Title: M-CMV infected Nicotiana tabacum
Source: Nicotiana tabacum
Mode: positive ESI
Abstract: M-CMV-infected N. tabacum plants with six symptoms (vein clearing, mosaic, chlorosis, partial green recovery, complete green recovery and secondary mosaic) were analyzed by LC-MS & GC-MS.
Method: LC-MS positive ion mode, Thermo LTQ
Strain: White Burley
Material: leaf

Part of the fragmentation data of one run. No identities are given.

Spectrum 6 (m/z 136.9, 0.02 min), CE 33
         m/z       RA [%]
       118.8          100

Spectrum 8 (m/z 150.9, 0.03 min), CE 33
         m/z       RA [%]
       122.0            8
       123.0           56
       131.8           22
       132.9          100
       151.1           23

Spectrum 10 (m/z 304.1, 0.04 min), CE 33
         m/z       RA [%]
       199.1           17
       286.8          100

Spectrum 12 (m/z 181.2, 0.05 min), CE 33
         m/z       RA [%]
       132.0            6
       133.0           56
       134.0          100
       134.9           32
       162.1            8
       163.1           24
       164.1            6

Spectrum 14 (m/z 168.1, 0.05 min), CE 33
         m/z       RA [%]
       121.0           38
       121.9           24
       123.0            7
       132.1            5
       138.9           15
       140.0           26
       148.3            4
       149.2           46
       149.9          100
       150.9           53

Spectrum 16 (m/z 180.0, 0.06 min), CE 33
         m/z       RA [%]
       123.0            5
       132.1           12
       133.0           66
       134.1           60
       135.0           16
       146.9           11
       150.8            8
       160.9           16
       162.1           20
       163.0          100

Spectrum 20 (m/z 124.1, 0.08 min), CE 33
         m/z       RA [%]
        67.9            7
       106.9          100
       124.0           58

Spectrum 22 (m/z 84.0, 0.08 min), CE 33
         m/z       RA [%]
        83.1            5
        83.9          100

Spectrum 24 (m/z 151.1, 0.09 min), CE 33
         m/z       RA [%]
        88.9            6
       105.0            5
       107.0            6
       109.1            5
       121.9           12
       123.0          100
       124.1           18
       131.3            5
       131.9           59
       133.0           47
       134.0            5
       150.9           34

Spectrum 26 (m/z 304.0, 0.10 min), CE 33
         m/z       RA [%]
       199.1           19
       286.0           13
       286.9          100

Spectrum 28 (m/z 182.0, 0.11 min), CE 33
         m/z       RA [%]
       133.0           50
       134.1          100
       135.1           44
       136.1            7
       161.9            4
       163.1           10
       164.0           31
       165.0            4

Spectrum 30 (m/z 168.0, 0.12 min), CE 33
         m/z       RA [%]
       120.9           33
       122.0           14
       123.0            7
       134.9            5
       139.0           14
       140.0           20
       148.8           33
       149.8          100
       150.9           50
